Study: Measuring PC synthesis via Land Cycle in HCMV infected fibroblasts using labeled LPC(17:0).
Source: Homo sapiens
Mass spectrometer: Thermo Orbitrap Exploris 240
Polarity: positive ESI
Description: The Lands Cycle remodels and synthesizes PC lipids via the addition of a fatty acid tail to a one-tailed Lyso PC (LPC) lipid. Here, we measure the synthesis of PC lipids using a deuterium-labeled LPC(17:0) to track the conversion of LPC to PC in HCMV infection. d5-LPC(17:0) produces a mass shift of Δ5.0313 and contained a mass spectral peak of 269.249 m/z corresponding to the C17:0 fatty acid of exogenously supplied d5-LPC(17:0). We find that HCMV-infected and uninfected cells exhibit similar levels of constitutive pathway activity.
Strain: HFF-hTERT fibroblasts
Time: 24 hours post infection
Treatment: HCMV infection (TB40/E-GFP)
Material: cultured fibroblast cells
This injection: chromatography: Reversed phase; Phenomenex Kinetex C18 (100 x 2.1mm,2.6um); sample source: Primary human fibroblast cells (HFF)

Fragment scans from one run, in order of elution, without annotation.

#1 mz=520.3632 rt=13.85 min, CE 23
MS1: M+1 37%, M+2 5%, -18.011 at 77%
(228.9665 100)
(311.3167 97)
(400.3373 92)
(340.8335 87)
(56.0470 79)
(74.0816 78)
(310.9500 75)

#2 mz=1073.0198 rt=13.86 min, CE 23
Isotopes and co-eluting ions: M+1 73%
(614.3352 100)
(821.7166 93)
(224.7557 81)
(308.9615 79)
(228.9595 77)
(325.9820 71)
(148.0134 69)

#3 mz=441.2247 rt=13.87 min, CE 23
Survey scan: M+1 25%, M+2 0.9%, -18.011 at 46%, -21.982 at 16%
(441.2243 100)
(228.9631 1)

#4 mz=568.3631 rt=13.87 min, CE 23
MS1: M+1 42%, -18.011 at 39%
(483.2703 100)
(228.9717 49)
(228.9595 39)
(99.9752 31)
(270.8362 28)
(196.7953 27)
(380.3512 25)

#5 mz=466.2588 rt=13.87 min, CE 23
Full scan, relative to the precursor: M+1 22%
(310.2688 100)
(124.1257 91)
(323.1614 89)

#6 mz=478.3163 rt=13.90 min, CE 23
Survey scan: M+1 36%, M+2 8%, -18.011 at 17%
(228.9675 100)
(421.1605 44)
(127.8882 39)
(119.9463 39)

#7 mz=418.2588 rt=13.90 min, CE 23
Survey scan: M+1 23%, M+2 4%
(288.0494 100)
(418.2558 85)
(387.8240 83)
(147.0883 79)
(118.1310 77)
(97.9557 77)
(229.9086 76)

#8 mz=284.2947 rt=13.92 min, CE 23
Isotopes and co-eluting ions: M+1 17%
(284.2945 100)

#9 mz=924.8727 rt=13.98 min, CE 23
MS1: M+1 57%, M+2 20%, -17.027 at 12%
(623.5778 100)
(202.0780 59)
(651.6080 48)
(582.1222 12)
(203.0827 11)
(315.7021 11)
(283.8325 10)

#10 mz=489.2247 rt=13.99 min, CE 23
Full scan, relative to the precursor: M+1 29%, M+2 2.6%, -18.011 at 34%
(489.2251 100)
(433.2501 2)
(228.9602 2)
(377.1890 2)
(228.9750 1)
(471.0758 1)
(346.7185 1)
(201.8620 1)
(282.7445 1)
(454.9524 1)

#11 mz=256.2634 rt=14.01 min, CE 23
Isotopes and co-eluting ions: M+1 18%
(256.2632 100)

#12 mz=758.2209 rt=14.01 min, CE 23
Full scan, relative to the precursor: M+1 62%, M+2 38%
(299.0613 100)
(503.1069 71)
(429.0886 69)
(355.0700 57)
(415.0367 56)
(281.0508 54)
(359.0282 43)
(221.0844 24)
(341.0186 20)
(149.0449 17)
(239.0951 16)
(184.0739 16)
(228.9678 14)
(167.0555 11)
(295.1034 10)
(225.0431 7)
(368.0647 6)
(365.7430 6)
(223.9188 5)
(306.7856 5)

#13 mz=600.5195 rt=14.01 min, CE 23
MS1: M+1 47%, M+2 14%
(120.1350 100)
(253.1469 91)
(324.3020 91)
(98.9261 90)
(165.1862 86)
(517.3434 82)
(160.8569 81)
(69.0485 78)

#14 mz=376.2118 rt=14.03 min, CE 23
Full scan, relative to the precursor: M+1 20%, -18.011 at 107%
(202.0890 100)
(202.0658 94)
(376.2140 80)
(67.8810 53)
(157.0520 50)
(64.9967 48)
(81.0356 47)

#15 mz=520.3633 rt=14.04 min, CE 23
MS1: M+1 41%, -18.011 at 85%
(228.9674 100)
(140.0552 32)
(203.1354 29)
(213.1874 27)
(87.8987 24)

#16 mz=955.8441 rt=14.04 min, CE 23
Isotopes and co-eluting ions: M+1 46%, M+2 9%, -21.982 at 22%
(955.8447 100)
(673.5891 7)
(671.5750 6)
(102.1277 5)
(867.3568 2)
(581.5012 2)
(355.1234 2)
(301.0050 2)
(488.4271 2)
(327.1725 2)
(297.8738 2)
(140.0582 2)

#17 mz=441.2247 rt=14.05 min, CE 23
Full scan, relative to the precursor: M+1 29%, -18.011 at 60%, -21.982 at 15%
(441.2243 100)
(441.2978 5)

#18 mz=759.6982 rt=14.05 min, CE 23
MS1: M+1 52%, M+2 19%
(759.6988 100)
(391.3546 26)
(299.0615 9)
(300.0613 5)
(281.0509 5)
(355.0692 5)
(504.1086 4)
(184.0738 4)
(416.0356 4)
(430.0906 4)
(505.1068 3)
(429.0893 3)
(228.9647 3)
(359.0290 3)
(503.1067 3)
(282.0525 3)
(369.3518 3)
(360.0293 2)
(356.0712 2)
(239.0950 2)
(431.0873 2)
(221.0847 2)
(415.0365 2)
(301.0590 2)
(149.0450 2)
(357.0678 1)
(225.0437 1)
(342.0189 1)
(361.0268 1)
(341.0177 1)
(167.0555 1)
(122.9821 1)
(136.8785 1)

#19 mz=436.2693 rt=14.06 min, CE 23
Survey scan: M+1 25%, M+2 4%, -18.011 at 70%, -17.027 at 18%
(228.9603 100)
(196.2391 70)
(334.9794 68)

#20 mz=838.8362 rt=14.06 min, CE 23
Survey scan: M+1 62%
(102.1280 100)
(228.9701 48)
(474.5732 31)
(737.4922 31)
(196.2153 30)
(744.0363 25)
(516.3986 25)
(115.9322 24)

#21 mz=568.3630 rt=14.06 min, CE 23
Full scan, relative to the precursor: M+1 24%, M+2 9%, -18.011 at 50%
(483.2719 100)
(228.9694 79)
(63.9957 24)
(499.2373 23)
(107.9666 23)
(123.9814 22)
(85.9957 20)
(190.0193 20)
(174.1983 20)
(200.1342 20)
(149.0634 20)

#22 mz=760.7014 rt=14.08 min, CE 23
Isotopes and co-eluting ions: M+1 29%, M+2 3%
(760.7024 100)
(184.0734 23)
(392.3584 16)
(391.3549 14)
(299.0618 13)
(505.1068 7)
(281.0502 6)
(301.0598 6)
(300.0621 5)
(431.0870 5)
(417.0340 4)
(429.0887 4)
(355.0696 4)
(504.1091 4)
(415.0369 3)
(359.0298 3)
(228.9669 2)
(506.1040 2)
(430.0898 2)
(357.0686 2)
(167.0558 2)
(149.0450 2)
(361.0283 2)
(360.0300 2)
(221.0849 2)
(341.0194 2)
(283.0493 2)
(282.0517 2)
(295.1042 1)
(115.9651 1)
(713.6928 1)
(563.5439 1)
(356.0696 1)
(370.3576 1)
(701.1884 1)
(235.7984 1)

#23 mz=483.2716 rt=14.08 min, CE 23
(399.1765 100)
(107.9671 47)
(202.0890 29)
(228.9653 28)
(133.0860 27)
(327.2005 18)
(177.1122 16)
(154.9338 15)
(400.1814 15)

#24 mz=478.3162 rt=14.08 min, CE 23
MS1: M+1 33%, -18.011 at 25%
(202.0658 100)
(228.9699 69)
(103.1781 68)
(130.7212 62)
(57.4047 59)
(147.7134 57)
(80.1391 56)
(190.1850 54)

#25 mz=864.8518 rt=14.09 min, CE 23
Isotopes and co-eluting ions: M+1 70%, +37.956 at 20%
(102.1277 100)
(383.7566 9)
(713.3507 9)
(420.8206 8)
(688.4601 8)
(350.8601 7)
(409.3616 7)
(130.1149 7)
(193.8780 7)

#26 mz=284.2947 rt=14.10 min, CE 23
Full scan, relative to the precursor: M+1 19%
(284.2944 100)

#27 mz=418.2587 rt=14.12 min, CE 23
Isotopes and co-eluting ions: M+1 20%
(418.2607 100)
(180.9828 79)

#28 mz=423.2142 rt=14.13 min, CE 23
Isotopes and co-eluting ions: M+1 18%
(423.2138 100)
(202.0656 1)
(89.0597 1)
(402.1966 1)
(91.8714 1)
(352.3399 1)
(207.0889 1)
(326.0314 1)
(133.0858 1)
(194.2384 1)

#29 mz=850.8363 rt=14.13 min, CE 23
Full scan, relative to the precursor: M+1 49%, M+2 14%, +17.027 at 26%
(577.5178 100)
(551.5023 43)
(576.5064 6)
(549.4850 6)
(552.5047 6)
(429.6977 5)
(579.5374 5)
(90.0386 5)
(228.7657 5)
(218.2708 5)
(619.3325 5)
(239.1821 5)
(101.0130 4)

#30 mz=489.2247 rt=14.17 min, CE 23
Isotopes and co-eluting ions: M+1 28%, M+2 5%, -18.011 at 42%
(489.2250 100)
(433.2515 1)
(377.1884 1)
(228.9680 1)
(198.8785 1)
(174.7866 1)
(273.1244 1)

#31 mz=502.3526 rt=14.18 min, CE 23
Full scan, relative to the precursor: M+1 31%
(299.0630 100)
(415.0370 81)
(281.0509 59)
(502.3523 55)
(56.9490 47)
(62.9347 44)
(281.7333 43)
(90.9524 42)
(163.8816 40)
(203.0708 40)
(152.1838 40)
(61.9451 38)
(58.9518 36)

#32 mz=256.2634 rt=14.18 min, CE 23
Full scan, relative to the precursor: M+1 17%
(256.2631 100)

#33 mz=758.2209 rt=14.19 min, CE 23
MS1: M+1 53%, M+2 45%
(299.0614 100)
(429.0887 73)
(503.1065 65)
(355.0697 49)
(281.0512 47)
(415.0365 47)
(359.0284 30)
(221.0846 20)
(239.0953 18)
(149.0450 16)
(341.0183 15)
(184.0735 15)
(225.0434 13)
(228.9705 11)
(295.1028 10)
(416.0370 7)
(167.0563 6)
(503.1445 6)
(228.9588 5)
(171.0079 5)
(696.8646 5)
(501.8887 4)
(124.9895 4)

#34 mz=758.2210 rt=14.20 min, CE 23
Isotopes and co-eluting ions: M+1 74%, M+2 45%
(299.0618 100)
(504.1081 73)
(430.0894 64)
(300.0619 56)
(416.0360 53)
(281.0511 50)
(184.0733 50)
(429.0883 49)
(355.0702 45)
(415.0373 45)
(503.1071 37)
(360.0287 36)
(356.0720 30)
(359.0284 28)
(282.0521 24)
(228.9645 20)
(225.0427 20)
(221.0845 19)
(239.0948 17)
(341.0186 17)
(222.0865 16)
(342.0199 16)
(149.0451 14)
(687.3121 13)
(295.1040 12)
(179.8074 11)
(442.2643 10)
(310.0865 10)

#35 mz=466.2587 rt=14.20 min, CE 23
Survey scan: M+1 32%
(202.0779 100)
(266.0016 17)
(101.9491 15)
(198.0330 15)
(91.9603 15)

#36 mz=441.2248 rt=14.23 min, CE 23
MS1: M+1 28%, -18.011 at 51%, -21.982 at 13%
(441.2245 100)
(202.0778 2)

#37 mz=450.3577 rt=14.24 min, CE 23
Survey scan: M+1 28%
(202.0779 100)
(371.8428 30)
(203.0816 22)
(85.1126 21)
(106.9640 21)
(437.3119 20)
(74.9497 20)

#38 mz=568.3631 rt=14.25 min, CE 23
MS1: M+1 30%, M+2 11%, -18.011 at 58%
(483.2699 100)
(228.9586 26)
(375.3211 22)
(190.2103 22)
(101.8645 20)
(67.0962 20)

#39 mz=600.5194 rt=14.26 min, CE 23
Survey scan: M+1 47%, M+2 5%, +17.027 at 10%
(228.9700 100)
(202.0889 97)
(228.9564 80)
(446.6684 57)
(293.2893 49)
(311.9108 47)
(165.1815 46)
(478.7144 46)
(196.1542 44)

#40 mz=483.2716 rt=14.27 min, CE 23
(399.1773 100)
(107.9668 39)
(467.3554 33)
(228.9683 26)
(133.0858 25)
(96.8547 19)
(285.7328 19)
(177.1120 18)
(243.2424 17)
(327.2002 17)
(117.9031 17)
(329.7919 15)
(94.8690 15)
(342.6813 15)
